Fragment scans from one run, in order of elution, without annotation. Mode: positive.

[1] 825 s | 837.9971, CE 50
data = [(101.968, 81), (110.071, 100), (168.122, 79)]

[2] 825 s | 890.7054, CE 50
data = [(400.163, 29), (467.187, 34), (553.310, 35), (637.322, 32), (654.360, 100), (667.353, 31), (695.353, 29), (708.881, 30), (749.439, 53), (767.445, 70), (772.423, 52), (795.422, 37), (820.476, 44), (866.514, 49), (867.482, 41)]

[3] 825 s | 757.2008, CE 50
data = [(466.425, 97), (474.406, 97), (697.934, 100)]

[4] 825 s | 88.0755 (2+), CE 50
data = [(43.018, 23), (70.065, 61), (71.049, 12), (88.076, 100), (93.221, 8), (129.199, 8)]

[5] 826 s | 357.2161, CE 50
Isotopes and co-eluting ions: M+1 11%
data = [(58.065, 81), (146.813, 30), (168.069, 49), (183.811, 32), (225.127, 100)]

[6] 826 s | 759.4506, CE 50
data = [(637.896, 100)]

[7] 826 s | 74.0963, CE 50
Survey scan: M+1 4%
data = [(46.065, 9), (74.096, 100)]

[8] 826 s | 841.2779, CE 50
data = [(553.308, 88), (554.307, 41), (637.335, 58), (654.358, 93), (767.445, 100), (837.055, 52)]

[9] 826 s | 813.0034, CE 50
data = [(110.071, 100), (129.102, 51), (329.150, 48), (421.545, 47)]

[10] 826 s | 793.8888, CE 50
data = [(115.617, 100), (138.147, 96), (178.819, 92)]

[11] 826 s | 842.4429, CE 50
data = [(110.071, 100), (120.081, 16), (129.102, 30), (557.802, 11)]

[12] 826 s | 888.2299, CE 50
data = [(110.071, 100), (161.975, 76), (184.150, 77), (502.943, 83)]

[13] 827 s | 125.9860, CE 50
data = [(81.033, 48), (83.055, 40), (84.960, 53), (108.045, 100)]

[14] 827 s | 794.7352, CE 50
data = [(135.656, 67), (228.435, 100), (304.544, 68)]

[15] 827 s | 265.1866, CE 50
data = [(52.734, 100), (86.411, 94), (138.027, 90), (186.179, 97)]

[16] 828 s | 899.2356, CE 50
data = [(110.071, 100), (120.080, 33), (123.014, 20), (129.102, 34)]

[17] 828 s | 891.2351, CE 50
data = [(613.351, 48), (654.357, 100), (714.416, 40), (750.416, 54), (751.419, 39), (767.440, 84), (768.458, 53), (772.422, 53), (808.221, 47), (808.446, 42)]

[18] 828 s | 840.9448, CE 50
data = [(475.227, 43), (513.241, 39), (654.362, 73), (741.401, 50), (767.449, 100), (829.441, 57)]

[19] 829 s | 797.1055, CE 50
data = [(654.362, 100), (684.370, 57), (700.125, 69), (767.441, 100)]

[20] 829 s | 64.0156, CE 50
data = [(48.149, 88), (54.085, 100), (58.577, 85)]

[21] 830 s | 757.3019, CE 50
data = [(656.374, 94), (720.512, 100)]

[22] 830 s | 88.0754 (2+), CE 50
data = [(43.018, 19), (43.054, 9), (57.960, 9), (70.065, 55), (81.841, 10), (88.076, 100), (114.077, 10)]

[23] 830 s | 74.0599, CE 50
data = [(46.065, 100), (74.060, 5)]

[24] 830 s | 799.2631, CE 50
data = [(553.588, 100)]

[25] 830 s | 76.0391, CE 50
data = [(55.792, 81), (72.623, 78), (76.039, 100)]

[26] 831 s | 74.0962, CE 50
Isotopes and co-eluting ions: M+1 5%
data = [(46.065, 11), (74.096, 100)]

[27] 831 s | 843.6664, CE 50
data = [(776.988, 100)]

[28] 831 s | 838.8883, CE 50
data = [(102.091, 76), (110.071, 98), (197.132, 82), (385.097, 100), (407.183, 80), (568.793, 78), (623.195, 85)]

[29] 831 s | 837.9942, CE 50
data = [(89.238, 81), (110.071, 96), (189.949, 89), (291.972, 100)]

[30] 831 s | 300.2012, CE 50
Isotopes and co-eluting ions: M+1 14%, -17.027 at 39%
data = [(62.076, 94), (64.883, 88), (86.595, 90), (100.442, 86), (150.554, 100), (169.583, 87)]

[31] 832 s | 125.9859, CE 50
data = [(58.335, 39), (77.253, 43), (84.960, 58), (108.044, 100), (111.243, 37), (123.298, 47)]

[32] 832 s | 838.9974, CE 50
data = [(110.072, 100), (128.138, 81), (361.656, 91), (519.465, 76)]

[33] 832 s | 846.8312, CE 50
data = [(463.854, 90), (465.630, 94), (484.765, 86), (495.953, 80), (501.635, 93), (509.791, 91), (536.012, 85), (576.011, 81), (590.521, 93), (719.521, 91), (753.139, 100), (769.285, 77), (771.479, 100), (838.538, 77), (843.665, 86)]

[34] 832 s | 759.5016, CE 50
data = [(405.039, 70), (473.007, 100), (474.940, 90), (506.740, 71), (546.635, 76), (573.062, 86), (578.842, 80), (622.851, 92), (634.465, 99), (643.393, 78), (683.620, 78), (734.668, 81), (736.471, 93), (748.348, 99)]

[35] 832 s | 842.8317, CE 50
data = [(110.071, 100), (118.970, 8), (120.081, 39), (125.943, 9), (129.103, 26), (163.159, 11), (180.202, 9), (600.219, 10), (673.431, 10)]

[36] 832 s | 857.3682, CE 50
data = [(92.531, 26), (110.071, 100), (129.102, 57), (228.425, 40), (253.535, 25), (397.333, 24)]

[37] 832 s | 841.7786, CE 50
data = [(476.247, 55), (582.286, 41), (595.348, 47), (602.145, 44), (654.359, 86), (693.374, 54), (762.590, 55), (767.441, 100), (768.448, 77), (806.426, 51), (813.438, 69)]

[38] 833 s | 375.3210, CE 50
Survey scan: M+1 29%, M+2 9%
data = [(56.667, 69), (66.397, 88), (87.829, 87), (94.399, 100), (136.841, 87), (167.081, 81), (167.456, 81)]

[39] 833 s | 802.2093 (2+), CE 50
data = [(228.208, 88), (725.527, 98), (935.024, 100)]

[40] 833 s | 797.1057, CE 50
data = [(439.545, 36), (637.325, 49), (654.359, 100), (708.339, 44), (750.411, 57), (767.446, 72)]

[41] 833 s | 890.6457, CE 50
data = [(445.205, 35), (466.277, 28), (467.189, 56), (497.215, 30), (524.250, 28), (553.302, 31), (554.305, 33), (637.324, 42), (654.360, 78), (655.365, 35), (749.445, 41), (767.447, 100), (813.411, 31), (820.479, 51), (829.478, 36), (866.499, 44), (867.508, 31), (878.461, 32)]

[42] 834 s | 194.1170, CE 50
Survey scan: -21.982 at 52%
data = [(58.065, 28), (107.049, 30), (135.044, 100), (140.110, 9), (194.117, 71)]

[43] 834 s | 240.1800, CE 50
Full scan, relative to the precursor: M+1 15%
data = [(53.401, 79), (202.153, 83), (228.419, 100), (229.303, 94)]

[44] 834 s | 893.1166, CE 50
data = [(518.614, 100)]

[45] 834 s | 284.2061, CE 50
data = [(55.457, 100), (57.168, 90), (60.346, 88), (132.006, 100)]

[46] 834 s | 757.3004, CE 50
data = [(545.872, 96), (733.899, 100)]

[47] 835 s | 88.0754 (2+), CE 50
data = [(42.370, 7), (43.018, 23), (52.434, 7), (68.878, 7), (70.065, 46), (71.049, 11), (88.076, 100), (123.717, 7), (150.356, 7)]

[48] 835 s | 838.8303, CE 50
data = [(110.071, 100), (170.787, 82), (187.612, 85), (201.512, 100), (265.417, 94), (435.416, 91)]

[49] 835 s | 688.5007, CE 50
data = [(83.947, 59), (86.097, 69), (110.072, 100), (405.861, 53), (639.660, 65)]

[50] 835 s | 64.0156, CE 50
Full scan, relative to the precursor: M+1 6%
data = [(42.254, 76), (43.710, 78), (44.904, 74), (44.940, 70), (45.175, 73), (45.383, 77), (50.251, 73), (50.754, 75), (52.186, 74), (52.519, 80), (57.144, 73), (59.184, 72), (59.209, 78), (60.103, 83), (61.271, 100), (61.402, 79), (61.440, 80), (62.220, 74)]

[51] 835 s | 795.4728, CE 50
data = [(84.080, 100), (96.169, 94), (100.382, 81), (125.286, 85), (135.748, 84), (341.811, 79), (667.039, 84)]

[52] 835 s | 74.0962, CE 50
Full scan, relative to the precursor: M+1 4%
data = [(46.065, 11), (74.096, 100)]

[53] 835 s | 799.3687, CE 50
data = [(699.707, 67), (796.644, 100), (797.545, 89)]

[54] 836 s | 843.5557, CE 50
data = [(419.168, 80), (434.132, 71), (436.324, 71), (480.949, 70), (506.317, 69), (560.278, 70), (631.182, 78), (675.177, 68), (686.549, 81), (714.024, 77), (767.449, 100), (771.191, 71), (825.650, 75), (829.669, 74)]

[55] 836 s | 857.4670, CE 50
data = [(516.804, 93), (583.604, 100), (750.085, 97)]

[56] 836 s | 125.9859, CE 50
data = [(84.960, 78), (108.044, 100)]

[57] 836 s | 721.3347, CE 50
data = [(719.236, 100)]

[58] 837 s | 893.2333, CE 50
data = [(860.120, 100)]

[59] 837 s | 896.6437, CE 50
data = [(767.454, 100)]

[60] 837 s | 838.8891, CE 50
data = [(94.168, 78), (110.071, 100), (122.720, 87), (170.364, 69), (267.955, 78)]

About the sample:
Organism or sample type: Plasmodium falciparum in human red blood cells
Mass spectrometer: Thermo Orbitrap Exploris 240
Time: 8 h
Strain: PfD7-GFP
Health: infected
Material: red blood cells
Dose: 41 µM
Sample: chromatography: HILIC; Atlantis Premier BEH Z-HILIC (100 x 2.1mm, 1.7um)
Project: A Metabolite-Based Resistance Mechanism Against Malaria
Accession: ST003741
